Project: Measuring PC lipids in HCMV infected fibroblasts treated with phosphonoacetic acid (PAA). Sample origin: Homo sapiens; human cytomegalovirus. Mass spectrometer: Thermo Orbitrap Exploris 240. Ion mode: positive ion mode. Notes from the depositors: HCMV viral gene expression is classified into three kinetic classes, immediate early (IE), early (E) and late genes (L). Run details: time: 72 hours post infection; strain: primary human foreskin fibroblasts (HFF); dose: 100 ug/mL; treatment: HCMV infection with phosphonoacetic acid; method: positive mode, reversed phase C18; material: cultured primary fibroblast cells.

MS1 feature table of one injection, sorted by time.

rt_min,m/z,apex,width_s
1.97,327.0080,1.1e5,24
1.97,246.9756,1.1e5,14
1.97,262.9704,1.0e5,14
1.97,393.0156,9.9e4,15
1.97,364.9843,8.9e4,27
1.97,502.1257,8.2e4,18
1.97,384.2956,7.4e4,23
1.97,335.1853,7.3e4,20
1.97,348.0643,7.1e4,25
1.97,396.1172,6.7e4,9
1.97,425.3109,6.6e4,24
1.99,231.0350,5.6e5,32
1.99,333.0488,2.6e5,28
1.99,501.3826,1.2e5,20
1.99,379.0000,1.1e5,22
1.99,411.0262,6.3e4,13
2.00,291.0018,2.4e5,20
2.00,329.0051,1.0e5,18
2.00,275.0069,6.7e4,15
2.02,347.0644,4.8e5,27
2.02,276.9862,1.7e5,32
2.02,277.1434,1.1e5,22
2.02,403.2327,7.8e4,28
2.02,453.0730,7.6e4,21
2.02,249.1848,6.2e4,15
2.03,227.0402,1.8e5,32
2.03,433.3311,9.0e4,13
2.03,260.9912,8.4e4,17
2.03,346.9736,8.0e4,17
2.03,332.9581,6.4e4,17
2.05,500.3793,3.7e5,30
2.05,305.0175,2.9e5,35
2.05,375.0957,2.3e5,19
2.05,435.3217,8.8e4,25
2.05,255.1590,6.1e4,27
2.07,558.4210,5.7e5,24
2.07,442.3374,2.1e5,28
2.07,415.2115,1.3e5,20
2.07,424.1486,7.7e4,13
2.12,304.2998,5.3e5,37
2.12,240.2322,8.7e4,12
2.12,343.2955,6.9e4,11
2.13,608.1342,6.2e4,22
2.15,251.0468,7.7e4,10
2.15,618.4693,6.1e4,16
2.16,265.1564,6.4e4,10
2.18,530.1567,6.6e4,20
2.20,616.4629,5.3e5,28
2.20,209.1900,4.7e5,18
2.21,305.3032,1.3e5,33
2.23,361.0801,1.2e5,31
2.28,367.2380,8.1e4,16
2.31,307.2479,3.7e5,24
2.31,324.2745,8.7e4,17
2.32,271.1903,6.2e4,18
2.34,675.5083,1.5e5,27
2.36,258.1466,6.7e4,30
2.39,674.5049,3.9e5,25
2.39,513.8426,1.6e5,9
2.44,329.2298,9.0e4,19
2.52,272.1070,7.9e4,26
2.52,324.1936,6.9e4,28
2.53,513.8422,2.1e5,7
2.55,485.8110,1.0e5,7
2.55,470.8113,8.3e4,6
2.57,223.0637,8.9e4,77
2.62,732.5467,2.3e5,26
2.74,513.8424,2.0e5,7
2.74,485.8111,9.9e4,7
2.74,470.8115,6.8e4,7
2.74,471.7956,6.7e4,8
2.97,790.5886,1.1e5,27
2.97,225.2092,6.2e4,45
2.99,513.8424,2.9e5,4
2.99,390.1701,6.2e4,28
3.07,513.8424,6.2e5,4
3.07,470.8114,3.2e5,4
3.07,485.8112,3.0e5,5
3.07,453.7848,1.7e5,5
3.07,350.9824,1.6e5,5
3.07,345.1849,1.4e5,33
3.07,511.8471,1.1e5,7
3.07,379.0140,1.1e5,5
3.07,322.9511,6.8e4,9
3.07,503.8219,6.8e4,6
3.08,467.8370,2.3e5,5
3.08,471.7956,2.0e5,5
3.08,439.8059,1.7e5,4
3.08,453.8577,1.1e5,5
3.08,481.8891,1.0e5,5
3.08,408.7872,9.7e4,5
3.18,282.2790,1.3e5,50
3.21,664.4627,9.5e4,32
3.23,620.4367,8.7e4,25
3.23,267.1719,8.6e4,30
3.28,399.2507,1.1e5,30
3.31,576.4104,8.8e4,31
3.33,332.3312,2.6e5,50
3.34,708.4892,7.4e4,29
3.42,300.2896,6.1e4,55
3.44,333.3345,7.3e4,52
3.44,532.3842,7.2e4,35
3.49,513.8423,8.8e4,6
3.55,468.3084,1.6e5,46
3.71,471.7956,6.8e5,4
3.71,439.8058,5.4e5,6
3.71,453.7848,4.7e5,4
3.71,470.8116,3.9e5,4
3.71,408.7874,3.3e5,6
3.71,511.8471,2.3e5,4
3.71,379.0136,1.5e5,4
3.71,350.9823,1.4e5,6
3.71,521.7725,1.2e5,6
3.71,507.7931,8.7e4,5
3.83,441.3338,1.3e5,54
3.97,495.3275,1.3e5,38
4.12,494.3240,4.5e5,42
4.20,482.3240,7.7e4,25
4.22,520.3399,1.6e5,24
4.25,524.2982,9.8e4,34
4.26,502.2927,5.3e5,21
4.26,526.2926,1.5e5,23
4.28,688.5207,8.4e4,16
4.28,537.3450,7.8e4,22
4.28,372.1595,6.2e4,19
4.30,524.2745,9.1e4,22
4.30,546.2566,6.4e4,18
4.39,311.1793,1.4e5,19
4.39,600.4677,1.2e5,15
4.39,572.3346,7.3e4,12
4.39,360.3625,6.9e4,31
4.39,279.0932,6.5e4,5
4.41,508.3396,1.2e5,21
4.41,416.2947,1.1e5,13
4.41,639.3976,8.7e4,12
4.43,617.3846,1.1e5,11
4.43,299.0617,8.2e4,40
4.44,228.2322,2.4e5,27
4.44,530.2875,1.6e5,19
4.44,595.3715,1.4e5,10
4.44,521.3429,6.3e4,19
4.46,644.4943,9.6e4,23
4.46,337.1563,8.0e4,16
4.47,556.4416,1.2e5,14
4.47,257.1876,7.0e4,12
4.47,615.4870,6.9e4,6
4.47,848.5158,6.6e4,32
4.49,528.3084,2.6e5,14
4.49,374.2478,1.7e5,6
4.49,595.8731,1.0e5,7
4.49,388.2635,7.0e4,8
4.51,205.0859,1.3e5,38
4.51,573.3584,1.3e5,8
4.51,309.2060,7.3e4,14
4.52,551.8471,1.1e5,9
4.52,551.3452,9.9e4,12
4.52,892.5418,6.7e4,20
4.52,716.4366,6.1e4,17
4.54,325.2349,4.4e5,13
4.54,512.4155,1.6e5,19
4.54,285.2424,1.6e5,14
4.54,1084.6565,1.0e5,13
4.54,907.2605,8.5e4,21
4.54,330.3366,6.6e4,17
4.54,249.1849,6.6e4,38
4.55,468.3894,1.5e5,15
4.55,529.3319,1.3e5,9
4.55,236.1726,1.2e5,7
4.55,424.3633,1.2e5,13
4.55,394.3528,1.2e5,17
4.55,654.2961,1.0e5,14
4.55,1040.6307,9.7e4,11
4.55,760.4637,7.7e4,21
4.55,524.3347,7.5e4,9
4.55,936.5679,7.4e4,15
4.55,430.8883,7.3e4,25
4.57,952.5778,1.6e5,10
4.57,519.3248,1.1e5,13
4.57,303.2529,1.1e5,13
4.57,319.2267,8.0e4,11
4.57,257.2608,6.7e4,6
4.57,543.3405,6.1e4,18
4.59,377.3262,1.1e5,14
4.59,498.2566,8.5e4,12
4.59,290.2689,6.0e4,9
4.60,454.2927,4.3e5,15
4.60,546.3554,2.6e5,15
4.60,996.6044,1.3e5,11
4.60,279.2486,8.5e4,11
4.62,518.3215,3.7e5,15
4.62,313.1434,2.2e5,37
4.62,804.4894,7.4e4,29
4.63,498.3459,3.7e5,15
4.63,504.3085,3.4e5,14
4.63,269.0994,2.1e5,13
4.63,339.2894,1.7e5,14
4.63,429.3187,1.4e5,13
4.63,476.2746,1.1e5,13
4.65,275.2579,1.4e5,12
4.65,908.5517,1.2e5,11
